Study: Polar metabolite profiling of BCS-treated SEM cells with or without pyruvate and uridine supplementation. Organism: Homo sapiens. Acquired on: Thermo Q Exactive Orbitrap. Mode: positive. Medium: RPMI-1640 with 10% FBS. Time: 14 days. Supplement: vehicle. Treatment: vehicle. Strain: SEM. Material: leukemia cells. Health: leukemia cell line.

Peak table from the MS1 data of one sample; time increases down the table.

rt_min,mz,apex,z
16.66,375.935,7.7e4,-
16.74,420.998,4.4e4,-
16.74,221.016,3.9e4,-
16.82,180.044,5.1e4,-
16.85,257.967,3.9e4,-
16.87,452.879,6.1e4,-
16.90,139.111,5.7e4,-
16.92,234.133,1.7e5,-
16.92,177.148,4.2e4,-
16.92,143.106,3.8e4,-
16.95,164.103,8.9e4,-
16.95,198.000,6.5e4,-
16.95,233.967,5.4e4,-
17.00,351.935,8.6e4,-
17.03,141.051,4.1e4,-
17.06,378.898,4.1e4,-
17.08,218.110,9.0e4,-
17.08,152.128,6.8e4,-
17.08,287.220,5.0e4,-
17.08,79.021,4.4e4,-
17.08,123.116,3.9e4,-
17.11,197.016,8.3e4,-
17.16,157.133,6.4e4,-
17.29,166.090,4.3e4,-
17.32,374.901,1.4e5,1
17.37,273.959,4.8e4,-
17.47,143.039,1.4e5,-
17.47,119.039,4.6e4,-
17.50,440.941,9.0e4,-
17.50,297.958,6.5e4,-
17.50,161.050,6.2e4,-
17.50,438.839,4.0e4,-
17.55,144.927,2.3e5,-
17.55,296.924,9.5e4,-
17.55,462.923,4.9e4,-
17.58,250.891,7.2e4,-
17.58,218.948,6.4e4,-
17.58,362.896,4.8e4,-
17.58,164.930,3.8e4,-
17.60,308.884,4.7e4,-
17.60,374.855,4.1e4,-
17.63,129.138,1.3e5,-
17.63,169.122,6.1e4,-
17.63,160.180,3.9e4,-
17.70,158.117,4.8e4,-
17.73,180.963,2.3e5,-
17.75,186.944,1.2e5,-
17.75,290.883,1.0e5,-
17.78,128.946,5.1e5,-
17.78,484.893,1.5e5,-
17.78,206.943,6.0e4,-
17.80,84.963,2.8e5,-
17.80,286.927,1.5e5,-
17.80,141.138,1.4e5,-
17.83,80.084,1.1e5,-
17.85,526.829,4.7e5,-
17.85,994.695,3.2e5,-
17.85,128.937,2.8e5,-
17.85,128.940,2.4e5,-
17.85,876.267,2.3e5,-
17.85,859.700,2.1e5,-
17.85,215.124,2.1e5,-
17.85,926.778,2.1e5,-
17.85,504.803,1.2e5,-
17.85,116.106,1.1e5,-
17.85,82.088,8.5e4,-
17.88,292.875,4.1e5,-
17.88,465.883,3.8e5,-
17.88,128.962,3.2e5,-
17.88,783.769,3.2e5,-
17.88,812.297,2.9e5,-
17.88,741.279,2.8e5,-
17.88,213.145,2.7e5,-
17.88,646.308,2.3e5,-
17.88,604.319,2.2e5,-
17.88,770.803,1.9e5,-
17.88,75.200,1.9e5,-
17.88,983.704,1.8e5,-
17.88,73.195,1.5e5,-
17.90,937.770,4.2e5,-
17.90,571.846,3.9e5,-
17.90,320.902,3.6e5,-
17.90,316.919,3.3e5,-
17.90,919.732,3.3e5,-
17.90,173.078,2.5e5,-
17.90,697.314,2.5e5,2
17.90,679.264,2.3e5,-
17.90,949.258,2.2e5,-
17.90,656.827,2.2e5,-
17.90,868.721,2.1e5,-
17.90,887.260,2.0e5,-
17.90,442.898,1.9e5,-
17.90,208.943,1.8e5,-
17.90,239.088,1.7e5,-
17.90,331.207,1.7e5,-
17.90,781.795,1.6e5,-
17.90,422.869,1.4e5,-
17.90,261.130,1.4e5,-
17.90,294.871,1.3e5,-
17.90,686.323,1.2e5,-
17.92,572.801,5.7e5,-
17.92,593.829,5.4e5,1
17.92,601.845,5.4e5,-
17.92,970.738,5.3e5,-
17.92,340.901,3.8e5,-
17.92,700.759,3.7e5,-
17.92,846.736,3.7e5,-
17.92,332.867,3.3e5,-
17.92,435.852,3.2e5,-
17.92,823.289,3.2e5,-
17.92,743.754,2.8e5,1
17.92,930.723,2.7e5,-
17.92,842.790,2.7e5,-
17.92,889.736,2.6e5,-
17.92,488.867,2.5e5,-
17.92,659.271,2.5e5,-
17.92,572.847,2.4e5,-
17.92,890.700,2.2e5,-
17.92,185.114,2.2e5,-
17.92,438.830,2.1e5,-
17.92,615.306,2.1e5,-
17.92,699.762,2.1e5,-
17.92,77.642,2.1e5,-
17.92,907.269,2.0e5,-
17.92,647.778,2.0e5,-
17.92,331.000,1.9e5,-
17.92,266.943,1.7e5,-
17.92,943.680,1.6e5,-
17.92,226.904,1.6e5,-
17.92,292.907,1.0e5,-
17.92,82.527,9.4e4,-
17.95,976.658,5.9e5,-
17.95,554.809,5.2e5,-
17.95,674.829,4.9e5,-
17.95,939.744,4.9e5,-
17.95,762.756,4.7e5,-
17.95,815.740,3.8e5,-
17.95,497.853,3.2e5,-
17.95,834.281,3.2e5,-
17.95,778.820,3.1e5,-
17.95,677.304,2.8e5,-
17.95,234.901,2.8e5,-
17.95,708.305,2.8e5,2
17.95,274.889,2.7e5,-
17.95,929.253,2.6e5,2
17.95,528.853,2.5e5,-
17.95,857.729,2.4e5,-
17.95,795.730,2.3e5,-
17.95,773.747,2.3e5,-
17.95,72.757,2.0e5,-
17.95,613.333,2.0e5,-
17.95,149.059,1.9e5,-
17.95,357.906,1.9e5,-
17.95,553.311,1.9e5,-
17.95,80.085,1.8e5,-
17.95,441.295,1.7e5,-
17.95,184.180,1.6e5,-
17.95,199.169,1.6e5,-
17.95,234.822,1.5e5,-
17.95,70.315,1.5e5,-
17.95,143.154,1.4e5,-
17.95,82.026,1.4e5,-
17.95,86.974,1.3e5,-
17.95,991.250,1.3e5,-
17.97,709.776,6.0e5,-
17.97,824.759,5.3e5,-
17.97,981.732,4.4e5,-
17.97,84.963,3.9e5,-
17.97,877.738,3.7e5,-
17.97,784.729,3.7e5,-
17.97,758.810,3.5e5,-
17.97,979.758,3.4e5,-
17.97,413.264,3.2e5,-
17.97,739.307,3.2e5,2
17.97,719.296,3.0e5,-
17.97,728.316,2.7e5,-
17.97,635.315,2.7e5,-
17.97,572.818,2.6e5,-
17.97,865.275,2.6e5,-
17.97,624.324,2.5e5,2
17.97,960.248,2.5e5,2
17.97,356.911,2.4e5,-
17.97,753.737,2.4e5,-
17.97,559.851,2.3e5,-
17.97,302.904,2.3e5,-
17.97,372.906,2.2e5,-
17.97,590.852,2.1e5,-
17.97,582.336,2.1e5,-
17.97,971.241,2.1e5,-
17.97,75.200,2.1e5,-
17.97,606.291,2.1e5,-
17.97,951.731,2.0e5,-
17.97,520.338,2.0e5,-
17.97,171.099,1.9e5,-
17.97,885.787,1.8e5,-
17.97,542.319,1.6e5,-
17.97,531.328,1.5e5,-
17.97,212.032,1.4e5,-
17.97,104.008,1.3e5,-
17.97,79.646,1.1e5,-
17.97,91.420,1.1e5,-
18.00,157.083,4.8e5,-
18.00,908.739,4.8e5,-
18.00,793.757,4.6e5,-
18.00,972.711,4.5e5,-
18.00,689.766,4.4e5,-
18.00,888.733,4.2e5,-
18.00,477.844,3.8e5,-
18.00,73.196,3.2e5,-
18.00,657.298,3.1e5,-
18.00,666.317,2.9e5,-
18.00,899.721,2.9e5,-
18.00,70.753,2.8e5,-
18.00,655.326,2.8e5,-
18.00,466.853,2.7e5,-
18.00,398.838,2.7e5,-
18.00,250.948,2.7e5,-
18.00,866.714,2.6e5,-
18.00,332.914,2.4e5,-
18.00,593.327,2.4e5,-
18.00,803.277,2.4e5,-
18.00,317.914,2.1e5,-
18.00,115.123,1.9e5,-
18.00,273.167,1.8e5,-
18.00,946.782,1.7e5,-
18.00,342.894,1.5e5,-
18.00,447.345,1.5e5,-
18.00,142.966,1.5e5,-
18.00,644.334,1.5e5,-
18.00,89.416,1.4e5,-
18.00,85.219,1.3e5,-
18.00,301.139,1.3e5,-
18.00,72.757,1.2e5,-
18.00,103.194,9.5e4,-
18.02,751.765,5.2e5,-
18.02,961.720,5.1e5,-
18.02,835.751,5.0e5,-
18.02,398.882,4.3e5,-
18.02,422.883,3.2e5,-
18.02,730.288,3.2e5,-
18.02,837.716,3.1e5,-
18.02,992.722,3.1e5,-
18.02,854.284,2.8e5,-
18.02,438.877,2.4e5,-
18.02,128.969,2.3e5,-
18.02,712.251,2.2e5,-
18.02,710.278,1.8e5,-
18.02,102.974,1.7e5,-
18.02,125.071,1.5e5,-
18.02,77.639,1.2e5,-
18.02,91.859,9.5e4,-
18.05,248.930,2.7e5,-
18.05,792.286,2.6e5,-
18.05,234.933,2.4e5,-
18.05,466.884,2.4e5,-
18.05,425.285,1.5e5,-
18.05,408.867,1.2e5,-
18.07,941.708,3.5e5,-
18.07,817.713,3.4e5,-
18.07,781.295,2.8e5,-
18.07,717.826,2.7e5,1
18.07,918.261,2.5e5,-
18.07,898.251,2.5e5,-
18.07,528.886,1.7e5,-
18.07,844.714,1.6e5,-
18.07,634.843,1.5e5,-
18.07,128.926,1.4e5,-
18.07,792.786,1.2e5,-
18.09,128.943,2.4e5,-
18.09,128.964,2.3e5,-
18.09,876.768,2.1e5,-
18.09,761.284,1.8e5,-
18.09,462.875,1.6e5,-
18.09,88.112,1.5e5,-
18.09,239.148,1.4e5,-
18.09,106.971,1.3e5,-
18.09,209.941,1.1e5,-
18.12,128.915,6.0e5,-
18.12,170.950,3.5e5,-
18.12,822.735,2.0e5,-
18.12,381.901,1.3e5,-
18.12,484.841,1.3e5,-
18.12,378.877,1.1e5,-
18.12,308.884,8.4e4,-
18.12,117.091,7.0e4,-
18.14,234.076,2.4e5,-
18.14,169.979,1.7e5,-
18.17,129.138,1.4e5,-
18.17,158.165,9.4e4,-
18.17,202.180,7.4e4,-
18.17,89.416,5.8e4,-
18.19,161.164,1.2e5,-
18.19,159.185,9.3e4,-
18.19,144.138,9.0e4,-
18.19,250.999,9.0e4,-
18.19,155.070,8.8e4,-
18.22,128.912,1.5e5,-
18.22,174.204,7.4e4,-
18.22,121.086,5.7e4,-
18.24,140.971,2.7e5,-
18.24,136.021,2.4e5,-
18.24,484.893,1.5e5,-
18.24,194.117,1.3e5,-
18.24,268.892,8.7e4,-
18.24,249.184,8.4e4,-
18.24,178.122,8.0e4,-
18.24,206.943,7.8e4,-
18.24,312.906,6.2e4,-
18.27,186.944,1.2e5,-
18.27,414.004,1.1e5,-
18.27,162.953,9.9e4,-
18.27,237.169,7.4e4,-
18.27,212.212,6.9e4,-
18.27,167.106,6.8e4,-
18.27,719.736,6.5e4,-
18.29,192.138,1.0e5,-
18.29,536.164,8.5e4,-
18.29,123.055,7.4e4,-
18.29,73.065,6.7e4,-
18.29,287.220,6.3e4,-
18.29,116.107,5.8e4,-
18.29,235.153,5.0e4,-
18.32,130.159,1.5e5,-
18.32,630.778,1.5e5,-
18.32,399.248,1.1e5,-
18.32,120.055,9.2e4,-
18.32,226.936,8.9e4,-
18.32,820.725,8.8e4,-
18.32,754.774,6.6e4,-
18.32,452.319,6.2e4,-
18.32,187.180,5.6e4,-
18.32,86.060,5.3e4,-
18.32,139.050,4.5e4,-
18.32,177.112,4.0e4,-
18.34,502.811,4.2e5,-
18.34,568.780,3.8e5,-
18.34,440.836,2.9e5,-
18.34,502.837,2.0e5,-
18.34,608.774,1.9e5,-
18.34,480.854,1.9e5,-
18.34,652.762,1.7e5,-
18.34,524.818,1.6e5,-
18.34,674.740,1.6e5,-
18.34,546.802,1.5e5,-
18.34,586.817,1.3e5,-
18.34,228.909,1.2e5,-
18.34,542.856,1.2e5,-
18.34,714.759,1.2e5,-
18.34,670.798,1.2e5,-
18.34,564.835,8.3e4,-
18.34,155.106,8.2e4,-
18.34,922.743,7.9e4,-
18.34,247.166,5.8e4,-
18.34,714.733,5.4e4,-
18.34,136.112,5.1e4,-
18.34,228.231,4.8e4,-
18.37,334.872,5.7e5,-
18.37,418.854,4.2e5,-
18.37,224.912,3.8e5,-
18.37,330.875,2.0e5,-
18.37,608.800,1.8e5,-
18.37,268.901,1.5e5,-
18.37,205.085,1.4e5,-
18.37,358.851,1.4e5,-
18.37,436.838,1.4e5,-
18.37,692.776,1.4e5,-
18.37,648.816,1.1e5,-
18.37,798.741,9.4e4,-
18.37,736.742,9.2e4,-
18.37,780.704,8.8e4,-
18.37,89.059,7.8e4,-
18.37,838.756,7.0e4,-
18.37,758.720,6.4e4,-
18.37,296.130,6.2e4,-
18.37,398.843,6.1e4,-
18.37,233.174,5.3e4,-
18.37,190.049,5.3e4,-
18.37,330.007,5.3e4,-
18.37,167.033,4.7e4,-
18.37,235.168,4.6e4,-
18.37,221.138,3.9e4,-
18.37,111.116,3.8e4,-
18.39,312.890,2.2e5,-
18.39,518.785,1.9e5,-
18.39,584.754,1.7e5,-
18.39,199.180,1.0e5,-
18.39,690.714,9.6e4,-
18.39,624.744,8.2e4,-
18.39,89.107,7.8e4,-
18.39,730.736,6.9e4,-
18.39,624.770,6.2e4,-
18.39,668.737,6.0e4,-
18.39,580.809,4.6e4,-
18.39,253.179,4.5e4,-
18.39,480.790,4.5e4,-
18.39,752.713,4.1e4,-
18.42,372.827,5.4e5,-
18.42,412.820,4.3e5,-
18.42,478.792,3.5e5,-
18.42,434.827,1.2e5,-
